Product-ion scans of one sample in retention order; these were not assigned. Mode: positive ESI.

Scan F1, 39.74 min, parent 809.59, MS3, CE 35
271.3203:93 383.9850:63 453.4026:381 502.7853:50 510.3109:59 516.2075:235 540.4007:375 556.1994:383 630.5825:192 646.4922:89 652.8226:218 676.9968:642 686.1198:112 753.5434:999 785.1492:228 787.1851:177 791.9415:339 800.3762:250

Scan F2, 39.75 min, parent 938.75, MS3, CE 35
371.5948:150 507.3494:113 598.4333:100 708.5564:97 746.5995:106 753.5331:147 800.7934:268 817.1553:172 825.1035:94 838.8847:89 852.3329:196 859.6213:220 873.2498:295 874.0646:999 899.3322:222 918.2955:181 921.2477:518 923.3619:251

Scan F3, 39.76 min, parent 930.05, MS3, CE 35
505.0473:279 540.3502:399 592.1607:386 613.5961:112 641.3283:757 653.6553:718 764.4636:422 797.9045:160 801.3664:441 838.7288:598 857.5200:492 865.6006:999 873.1444:447 874.1772:450 908.1817:576 912.6368:897 915.6373:632 921.6401:903

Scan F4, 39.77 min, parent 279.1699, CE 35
86.0177:570 120.0141:51 149.1098:12 163.9007:20 165.9855:999 167.0158:73 170.8969:19 204.8498:183 233.1090:184 235.2287:14 250.8840:33 261.0941:239

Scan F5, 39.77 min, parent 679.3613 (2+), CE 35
341.0937:96 500.4422:200 550.8276:98 576.4551:99 585.4272:82 594.3847:225 602.9077:123 620.9577:89 652.5497:126 661.5717:999 670.6447:128 882.4063:150 997.5047:155 999.6109:597 1000.6691:87 1100.5541:134 1112.5316:147 1187.7180:198

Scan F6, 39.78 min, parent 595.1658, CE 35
235.0165:19 261.8912:22 287.1741:53 331.1064:25 353.1766:26 383.1666:21 403.4420:31 413.1518:23 431.1741:45 449.2059:999 484.4588:29 508.3593:89 532.6707:24 537.1034:22 542.1179:63 577.1356:35 580.8143:20 583.3907:21

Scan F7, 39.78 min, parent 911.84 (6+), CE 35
694.7980:731 814.2609:548 820.5590:571 870.4207:741 891.0875:439 900.4389:609 953.4646:794 987.1607:791 1261.1925:391 1345.2670:999 1346.0543:427 1429.6432:556 1800.4836:458 1922.5769:564 1943.7394:823 1959.9421:668 1971.4642:402 1992.2365:678

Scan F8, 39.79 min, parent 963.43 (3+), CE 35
743.8495:111 809.7750:222 845.0425:244 885.7144:124 903.2859:153 942.9101:158 945.4681:98 1199.6475:120 1270.6305:113 1297.0031:289 1354.1488:100 1401.3994:168 1915.0145:224 1951.5382:107 1966.9125:419 1972.2318:98 1988.2252:999 1999.8405:182

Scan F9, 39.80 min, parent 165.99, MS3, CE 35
119.9411:999 148.9857:84

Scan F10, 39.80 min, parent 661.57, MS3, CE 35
223.9713:26 246.3250:85 276.9403:46 430.7120:36 500.4601:148 509.5091:34 532.6394:52 549.6473:79 559.6496:76 567.5724:65 576.3915:999 577.0600:250 585.3205:31 594.0187:86 603.0167:59 639.1341:89 643.9135:550 652.6121:330

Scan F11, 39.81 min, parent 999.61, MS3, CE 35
297.9641:105 355.3761:177 368.0988:311 521.4869:265 526.5968:238 623.4132:581 639.7105:47 641.1716:255 657.3643:89 736.5851:106 754.2979:130 755.4647:489 774.0105:67 881.9109:529 882.6184:755 953.6581:81 963.5687:420 981.6128:999

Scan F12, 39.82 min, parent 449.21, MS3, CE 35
299.1550:39 329.1977:63 353.2672:15 366.9543:27 383.1308:122 395.1378:13 413.3246:120 431.2168:999

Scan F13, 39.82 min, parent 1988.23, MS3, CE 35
1723.9646:123 1809.7852:171 1811.2583:75 1887.1367:87 1921.7224:129 1930.5330:149 1935.3191:91 1936.9644:108 1948.4363:999 1950.8855:229 1952.4348:243 1962.0139:502 1971.6858:101 1972.5251:825 1975.5818:998 1977.9934:326 1980.2319:439 1985.7063:736

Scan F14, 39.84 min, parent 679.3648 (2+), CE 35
341.1880:84 500.5220:135 531.5410:65 576.4899:76 594.3985:220 652.6362:74 661.6108:999 670.5168:54 791.2144:55 827.3228:61 882.3631:73 939.2955:80 997.4541:67 999.5284:531 1000.5661:211 1100.5852:94 1112.4562:111 1187.5602:121

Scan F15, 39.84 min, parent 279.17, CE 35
85.9680:608 119.9869:24 145.1631:15 148.8138:21 166.1230:999 167.0873:13 204.7590:208 233.0545:107 235.2248:13 242.9073:13 244.0022:14 249.0469:20 250.9329:62 261.1558:215 262.2024:18

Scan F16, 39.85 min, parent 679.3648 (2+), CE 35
500.5911:136 531.4940:213 594.3059:394 594.9246:249 603.1109:157 644.3561:190 661.6411:999 662.5128:200 670.4664:463 791.9767:179 813.2857:137 819.7466:135 827.4932:134 997.5627:148 999.5903:959 1000.6379:366 1112.5016:184 1187.5089:182

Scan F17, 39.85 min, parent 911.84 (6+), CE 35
814.2186:314 870.3076:335 885.2222:260 899.4340:288 953.7056:400 987.1315:967 1009.1111:425 1039.4404:289 1345.2292:236 1876.7332:536 1886.7660:594 1897.0065:231 1922.9247:999 1943.7551:326 1963.0037:885 1971.0707:328 1978.5638:266 1996.1536:304

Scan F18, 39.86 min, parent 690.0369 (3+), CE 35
628.4058:110 646.7710:204 663.6952:188 728.3702:204 784.7884:360 840.6422:155 849.2713:236 905.2866:395 906.1955:106 913.6238:235 914.4126:247 961.8396:999 962.7159:276 978.6770:125 1935.3728:131 1986.1183:139 1988.1573:202 1993.6041:110

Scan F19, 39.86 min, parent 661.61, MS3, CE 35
508.3705:28 531.3901:132 546.8725:60 567.5894:46 576.4946:999 593.9567:140 619.5226:118 622.0718:48 639.1310:45 644.4138:212 647.2950:23 652.5100:582

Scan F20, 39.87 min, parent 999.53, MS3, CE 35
393.1260:275 508.3944:435 543.2904:395 611.2862:480 639.7780:303 754.3688:999 766.7706:76 882.6895:745 927.5864:285 981.7715:940

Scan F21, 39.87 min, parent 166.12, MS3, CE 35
120.0575:999 148.9594:46

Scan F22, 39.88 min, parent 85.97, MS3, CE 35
68.9609:999

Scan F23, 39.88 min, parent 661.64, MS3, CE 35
246.4880:256 306.5534:359 398.3205:68 531.4243:60 542.1263:68 567.6813:26 576.4720:999 577.1019:664 586.5604:77 602.9072:34 605.5980:167 626.1564:26 630.1356:119 631.2335:68 638.4639:271 639.1494:199 644.1121:541 652.5043:358

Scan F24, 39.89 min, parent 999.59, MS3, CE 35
593.4725:340 611.3556:347 639.3449:243 726.4019:184 737.8076:295 754.4384:358 755.7509:664 773.3245:769 796.5653:194 868.3510:153 882.5704:580 900.8499:533 912.2552:342 916.4252:212 963.7363:200 981.6390:999

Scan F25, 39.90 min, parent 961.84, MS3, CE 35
437.5209:65 483.0995:69 494.5797:57 647.1645:69 705.4896:56 731.4387:211 736.3769:127 767.0987:181 776.6087:153 811.5827:210 839.1760:87 847.8954:114 853.1430:64 905.4828:500 940.2361:999 947.9150:932 948.5225:264 953.6948:139

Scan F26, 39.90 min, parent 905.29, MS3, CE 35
371.0583:357 664.3432:943 719.4803:511 720.2839:999 726.6877:258 740.1694:478 743.2724:488 774.1231:278 784.9991:733 810.0213:442 819.5979:870 831.5121:567 840.5892:755 841.7268:948 866.3966:260 874.8518:552 895.8698:837 896.7608:485

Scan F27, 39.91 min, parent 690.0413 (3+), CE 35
646.8815:549 728.2957:443 784.7422:342 840.6013:212 841.3378:201 849.5695:521 905.2681:251 905.9897:260 913.5669:215 961.7714:771 962.5967:999 1788.3660:287 1910.5094:561 1930.5780:310 1963.0922:387 1969.3527:289 1985.9974:290 1992.9271:408

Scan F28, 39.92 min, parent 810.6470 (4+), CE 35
774.3505:381 778.7184:999 779.6548:293 787.1910:332 791.5086:767 797.6121:881 841.0303:232 884.8163:838 927.3334:279 927.9819:675 970.6192:558 1008.9722:302 1882.2351:238 1947.1536:317 1961.1163:205 1967.9020:857 1971.6302:373 1992.5509:510

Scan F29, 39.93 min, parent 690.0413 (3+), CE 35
640.7071:136 646.6990:249 652.6429:124 719.2717:130 728.4574:157 776.7486:127 784.7146:307 841.0583:167 849.2042:354 905.3456:456 913.5684:316 914.2337:169 961.5991:999 962.3013:702 1890.1145:176 1928.9974:475 1991.8958:194 1998.6219:268

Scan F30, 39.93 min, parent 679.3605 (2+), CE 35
500.3693:144 551.0205:161 565.0087:419 585.2917:193 603.2224:175 652.5436:141 661.6167:999 662.9555:163 670.6740:136 695.8887:190 717.9431:184 739.1497:137 809.4312:131 882.5871:135 890.0207:121 999.6380:650 1112.5789:150 1187.4512:216

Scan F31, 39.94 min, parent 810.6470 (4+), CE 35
774.0311:151 774.6968:182 778.8219:999 780.0584:268 787.0315:298 791.5961:564 792.4440:137 797.8809:808 841.0991:330 884.8535:428 927.9045:766 970.4268:312 971.1542:169 1008.8256:106 1037.6582:168 1958.0636:152 1994.8113:231 1996.6744:237

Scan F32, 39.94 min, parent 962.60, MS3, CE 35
444.2134:72 653.5850:68 712.5264:270 713.9717:70 776.8915:376 808.2690:212 839.7830:157 841.1028:665 850.7719:181 851.4248:101 888.7328:69 897.7067:356 905.7373:999 906.5148:489 940.1934:336 941.1418:217 948.3304:868

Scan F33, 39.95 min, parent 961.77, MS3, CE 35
555.1075:155 591.1859:169 703.0661:161 805.1867:121 840.6749:369 841.3436:135 896.7680:519 897.6602:134 904.9654:549 905.8405:487 918.7786:119 930.8909:100 938.9705:144 944.7043:279 947.6800:999 948.5368:217 952.5706:167 953.8611:126

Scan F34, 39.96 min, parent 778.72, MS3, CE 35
425.2791:117 518.8982:113 533.2972:84 568.5156:100 573.2069:119 591.1163:133 644.7584:151 662.2256:325 711.7610:180 723.7514:771 724.6047:209 727.3067:79 727.9931:227 730.7535:999 731.9296:105 737.8130:239 740.3354:88 770.1587:164

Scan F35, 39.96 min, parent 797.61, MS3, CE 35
465.1551:45 591.4764:52 593.6161:194 644.9377:202 657.2690:58 658.8215:45 667.5103:85 669.1382:78 695.2288:74 739.4146:47 740.9661:157 774.4857:166 779.6567:542 782.7830:999 784.5712:54 785.5880:178 787.3530:480 788.3600:257

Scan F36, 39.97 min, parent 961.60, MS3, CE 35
591.3321:255 596.4035:77 687.3680:105 746.0024:126 770.0237:68 783.8922:192 794.2764:97 840.6831:440 873.8883:86 896.3654:260 897.1165:184 905.5168:999 906.4210:88 930.8743:170 943.9608:97 947.8017:970 949.3572:69 952.6626:200

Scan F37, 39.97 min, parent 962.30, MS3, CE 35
538.0291:157 590.9478:432 711.4974:171 776.6708:354 814.1513:218 839.7289:187 841.0744:323 861.7545:364 874.1898:121 898.1011:470 905.0608:439 935.5784:145 940.2980:171 940.9576:222 943.7924:112 947.5948:999 948.4121:656 952.9500:614

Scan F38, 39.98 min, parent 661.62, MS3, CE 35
490.4383:119 531.2343:73 542.0358:323 576.3984:999 577.2209:44 602.8364:112 643.4998:204 652.5809:294

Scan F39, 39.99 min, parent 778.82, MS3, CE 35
332.9620:164 414.0559:196 423.9546:259 425.0983:485 431.2684:130 460.3826:474 627.3237:163 645.2652:516 719.5140:300 723.6046:603 724.3106:999 725.7834:422 728.3302:776 729.0386:237 730.8035:567 756.7913:720 758.5134:284 765.3502:754

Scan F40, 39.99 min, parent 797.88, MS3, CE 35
442.3542:127 535.2996:272 536.3499:104 620.2134:153 663.2324:119 708.8879:103 719.3124:111 730.7800:453 738.2852:124 765.5980:153 773.8147:196 774.9039:336 778.5826:270 779.6113:147 780.4462:289 782.6901:999 783.3313:374 787.0279:609

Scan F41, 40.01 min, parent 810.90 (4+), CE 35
728.1421:129 774.1304:290 778.6389:907 779.5555:202 786.9260:234 791.4086:626 797.6084:999 841.0563:353 884.7895:561 927.7930:700 970.5322:533 1008.9319:182 1915.0536:140 1959.5211:183 1969.1752:210 1974.1379:130 1982.7203:198 1992.7374:110

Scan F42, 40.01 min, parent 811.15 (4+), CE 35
730.8192:111 774.5089:140 778.8054:999 779.7552:232 787.0790:254 791.4424:434 792.1616:165 797.5980:873 841.2916:207 884.9136:436 927.9135:558 970.6339:419 1008.8965:152 1038.0938:104 1960.0339:172 1963.2831:203 1985.3068:293 1987.5735:164

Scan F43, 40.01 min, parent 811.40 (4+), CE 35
774.0135:152 778.9008:999 780.0140:164 787.1710:240 791.6395:502 793.1013:100 797.6718:988 801.8007:115 841.1183:254 884.9671:523 927.9534:707 970.4276:237 971.1123:225 1008.8665:192 1009.5844:104 1038.0923:173 1964.6720:124 1978.2445:108

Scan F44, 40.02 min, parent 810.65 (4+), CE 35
730.4675:130 774.1957:212 778.6181:999 779.6978:303 786.9822:337 791.3616:894 792.8705:162 797.4586:997 841.0493:313 884.6190:763 927.6599:770 964.7839:117 970.4180:721 1008.7167:330 1031.9380:107 1037.6780:276 1969.0930:405 1981.7191:269

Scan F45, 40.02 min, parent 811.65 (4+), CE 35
774.4071:200 778.9655:999 780.3478:156 787.2433:191 791.7112:571 797.3919:408 797.9928:417 801.8899:249 841.3194:157 884.8371:445 885.6807:134 927.7171:285 928.3962:279 970.2391:114 970.8497:354 1008.8803:146 1037.8333:113 1995.9338:232

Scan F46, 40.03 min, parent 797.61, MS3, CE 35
296.0143:51 490.2166:58 494.2643:82 518.5564:70 524.8006:49 535.3885:136 593.3220:84 724.9710:55 730.7459:172 738.9297:49 764.7364:177 765.6587:135 779.7976:267 782.5069:999 783.4659:129 784.2653:138 786.9713:952 788.3408:154

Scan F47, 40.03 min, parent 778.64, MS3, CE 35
244.3398:95 272.1020:76 296.2330:46 460.3622:49 480.9797:109 591.4678:56 668.4734:61 711.6559:88 723.5408:999 725.1763:193 728.4696:164 730.6765:736 733.4374:57 740.7186:129 754.5154:271 756.8132:243 761.9835:195 765.4573:131

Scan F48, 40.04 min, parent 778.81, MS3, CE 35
326.0508:29 460.5026:82 476.2693:38 591.0143:24 621.9545:41 625.9198:111 628.3459:26 647.4938:46 658.7603:38 712.2104:81 723.8613:999 728.0624:239 730.4663:27 735.4941:44 740.2725:30 752.9136:46 755.2038:87 761.3060:224

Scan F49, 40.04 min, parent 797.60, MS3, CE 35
364.0446:151 365.2798:127 380.9940:133 490.7217:180 602.5523:336 603.1573:257 608.4290:148 702.5417:142 716.7952:204 719.8643:130 725.6478:167 730.9544:652 755.3248:211 774.0222:787 778.4186:999 779.5303:512 782.9518:642 787.0312:371

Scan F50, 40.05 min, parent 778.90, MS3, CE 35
445.0859:67 460.2133:98 498.5165:102 631.1890:135 644.0729:192 662.8002:89 700.1539:129 711.6309:107 723.5799:683 724.4001:94 728.0912:999 730.8504:472 741.5867:94 757.1154:81 758.5379:83 759.5304:70 760.9316:57 765.4676:84

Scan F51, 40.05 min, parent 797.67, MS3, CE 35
461.2683:45 494.3969:71 535.5858:61 666.0953:129 715.2878:52 720.0956:168 730.7943:132 738.2005:55 739.2332:46 764.7673:109 774.0514:601 775.9443:48 778.4735:135 779.6817:279 780.2851:78 782.8246:999 783.8187:75 787.0096:662

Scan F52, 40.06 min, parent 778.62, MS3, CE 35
332.3315:50 342.3733:92 442.9502:101 515.1038:45 556.1769:152 573.4666:120 591.5607:169 615.8179:94 668.5844:79 711.6660:51 719.3466:219 723.6851:999 728.0482:430 728.8016:65 730.7930:667 752.3919:124 757.4619:220 768.7724:140

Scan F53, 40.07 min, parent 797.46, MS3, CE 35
237.0911:90 390.3163:205 461.6009:141 567.8093:323 568.7737:129 601.8016:143 644.9808:89 650.0980:106 666.3173:170 672.4185:458 684.1406:118 730.7352:106 738.2212:700 765.3721:999 779.6120:480 782.5085:935 787.0651:250 794.1710:110

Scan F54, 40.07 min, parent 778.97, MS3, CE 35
376.7579:111 431.3884:132 442.0507:94 460.1103:96 556.1913:134 621.6874:420 645.2075:171 662.3553:217 708.7287:169 724.0190:999 725.7892:182 728.3127:838 730.8928:487 732.7084:178 755.2609:432 757.6387:202 760.0123:85 765.8258:548

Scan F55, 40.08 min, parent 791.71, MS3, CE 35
254.2219:248 445.0271:239 475.7686:199 494.3132:183 551.2093:217 580.2260:207 642.6225:164 651.6412:132 658.4191:118 713.1134:257 714.4852:175 720.2927:131 730.8930:999 758.7776:412 773.7464:527 778.0143:188 778.6575:610 779.5856:248

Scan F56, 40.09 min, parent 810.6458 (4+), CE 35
730.6586:156 774.2446:164 778.6923:999 779.6578:189 787.0038:226 791.4280:645 793.3989:99 797.5657:717 841.1478:369 884.7958:592 927.8297:659 964.9099:95 970.1868:97 970.8522:327 1008.8713:267 1037.8920:147 1925.7849:168 1990.6771:121

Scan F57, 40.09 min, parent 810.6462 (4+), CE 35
728.2774:88 730.6324:150 774.1725:310 778.7307:999 779.7632:215 787.2002:271 791.4649:730 797.7017:979 801.9753:109 841.2210:277 884.4279:138 885.0584:593 927.8687:807 964.7932:135 970.5252:545 1009.0639:270 1037.8889:190 1990.5250:111

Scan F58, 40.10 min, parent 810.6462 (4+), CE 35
778.4540:316 779.0631:857 779.9211:151 787.2522:190 791.5479:611 797.6898:999 801.9514:163 841.2485:206 884.5341:240 885.1630:415 927.7327:401 928.3870:240 964.8606:122 970.3846:383 971.2236:241 1008.9803:217 1037.9213:164 1953.9128:860

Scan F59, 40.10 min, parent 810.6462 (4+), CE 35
730.4602:115 774.1758:219 778.6088:845 779.5288:290 786.9000:125 791.3509:681 797.5054:999 840.9207:337 884.6548:633 927.7503:919 970.4373:606 1008.6834:296 1037.7040:177 1960.3671:472 1967.6542:656 1983.3617:184 1992.3619:204 1998.4988:217

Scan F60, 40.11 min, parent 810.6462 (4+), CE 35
774.5425:251 778.8500:999 779.7269:303 787.6625:130 791.2250:199 791.8792:693 797.5822:791 798.2803:256 801.9870:316 841.2807:227 884.9186:654 885.7822:117 927.7670:408 928.3881:324 970.7115:661 1008.9163:182 1037.7131:160 1933.4015:157

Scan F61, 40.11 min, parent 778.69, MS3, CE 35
405.5607:254 407.4038:234 443.0516:579 459.8677:285 555.9698:215 591.4026:390 662.7750:227 664.0416:466 668.8946:230 723.6638:999 724.6282:468 728.3622:611 730.4686:728 731.5097:691 735.4268:355 757.1830:642 759.3000:542 768.0196:719

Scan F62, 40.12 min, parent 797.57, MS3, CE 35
621.1111:104 639.0270:152 658.6013:99 662.3444:130 666.1501:116 667.2498:105 705.5502:107 728.0664:141 765.5891:276 769.4830:185 774.0738:409 778.5353:151 779.6851:244 782.3760:999 783.0322:717 783.6436:155 784.8526:301 787.0493:383

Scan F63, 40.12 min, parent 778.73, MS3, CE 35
431.3896:127 590.7413:237 621.4339:237 645.2653:132 668.3759:102 711.8015:267 723.8074:192 724.9092:290 728.3721:999 731.1520:744 735.6707:140 739.5626:105 741.0135:215 754.6361:715 755.4826:138 759.4923:132 765.2149:124 767.9836:235

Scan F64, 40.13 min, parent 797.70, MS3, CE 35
424.3743:102 536.2417:93 711.8948:94 730.5831:101 737.4149:95 738.2784:114 754.2267:182 770.4409:110 771.7058:102 773.8860:215 774.6558:161 777.9001:476 778.5543:94 779.8962:709 782.7484:999 783.8820:137 786.8170:390 787.4182:728

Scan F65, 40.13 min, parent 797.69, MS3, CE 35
507.2071:37 606.9941:30 645.3511:76 691.0748:30 709.1920:28 719.6603:105 724.8723:135 725.8369:38 730.6269:37 738.4690:29 764.8612:103 773.9335:46 778.4164:130 780.2143:267 782.7579:999 784.3212:30 785.2049:40 787.1754:511

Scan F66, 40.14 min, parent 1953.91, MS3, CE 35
1216.9893:30 1448.3450:18 1804.9473:35 1846.4268:25 1847.7988:258 1856.9141:81 1877.8281:22 1886.2217:34 1890.5979:76 1894.4480:436 1895.7151:25 1910.4197:126 1915.6372:136 1927.4084:999 1933.0198:220 1938.1956:23 1943.1104:966 1950.3430:340

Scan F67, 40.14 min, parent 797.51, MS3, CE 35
493.2104:90 528.3068:94 592.8600:93 602.1034:134 663.0256:129 666.4871:114 696.0158:100 730.4794:446 760.0286:253 764.4417:281 765.1909:79 769.6562:156 771.4921:81 778.2919:559 779.6535:265 782.5424:999 783.5937:167 786.8804:707

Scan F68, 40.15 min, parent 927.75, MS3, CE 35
632.3577:194 666.8928:117 742.4904:146 758.0540:234 765.3625:186 824.4572:44 835.3690:254 846.6357:246 873.9682:62 884.8631:332 889.7137:450 891.7211:149 902.6132:45 909.8284:374 913.5818:202 915.7220:999 916.4014:360 917.1010:70

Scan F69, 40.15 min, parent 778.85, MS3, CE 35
228.2281:79 332.3459:66 557.7065:59 627.0270:269 664.0112:306 666.3821:114 691.5667:66 711.8559:277 723.6119:800 724.4373:862 728.5237:999 730.9488:545 731.5660:451 745.5461:251 758.4299:102 765.4115:269 767.5172:59 769.9799:176

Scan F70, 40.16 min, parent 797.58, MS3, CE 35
405.9778:42 437.3899:68 536.4307:61 592.3586:130 593.2983:55 616.2003:66 621.0911:69 730.8398:350 736.9771:122 738.4822:99 755.0313:58 764.5665:300 778.4676:128 779.6300:290 780.3436:96 783.0779:999 787.1342:385 789.4116:106

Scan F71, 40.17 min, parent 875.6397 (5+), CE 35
750.1772:310 785.6580:155 806.4023:153 816.5366:152 817.7990:141 832.2404:663 846.7654:153 850.2410:696 857.1829:209 864.5334:143 897.2834:450 915.0067:742 947.8262:999 980.1161:832 1007.6536:188 1012.0513:445 1040.8879:176 1062.7151:131

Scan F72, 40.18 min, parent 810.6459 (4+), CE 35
589.3641:83 774.1047:283 778.6746:999 779.6212:291 787.0731:252 791.3630:676 797.5455:917 802.0829:115 841.0425:285 884.7883:608 927.7385:744 931.0566:80 964.7026:85 970.4592:470 1008.8057:220 1037.8398:223 1863.4037:84 1960.6757:80

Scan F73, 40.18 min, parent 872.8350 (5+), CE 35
746.5054:266 764.2851:120 824.3990:220 828.6149:736 843.8358:168 847.5695:827 854.1321:255 862.8441:118 893.7505:426 911.3649:734 944.2886:999 976.2874:415 976.9266:417 1004.2479:281 1008.3970:397 1037.4958:182 1912.8132:301 1979.3694:259

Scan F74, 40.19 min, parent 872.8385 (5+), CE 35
746.6579:219 828.6718:752 844.2621:159 847.5533:726 854.3651:199 861.2395:137 893.7397:285 911.0869:124 911.7181:497 944.4070:999 976.5894:919 1004.1439:367 1008.2963:137 1008.9902:259 1037.0619:160 1927.9720:154 1950.7509:254 1987.0150:518

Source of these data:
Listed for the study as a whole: food metagenome, blank sample
MS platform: LTQ-FT (Thermo Fisher Scientific)
Run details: food: Pork sausage Vienna; organism: food metagenome
Study: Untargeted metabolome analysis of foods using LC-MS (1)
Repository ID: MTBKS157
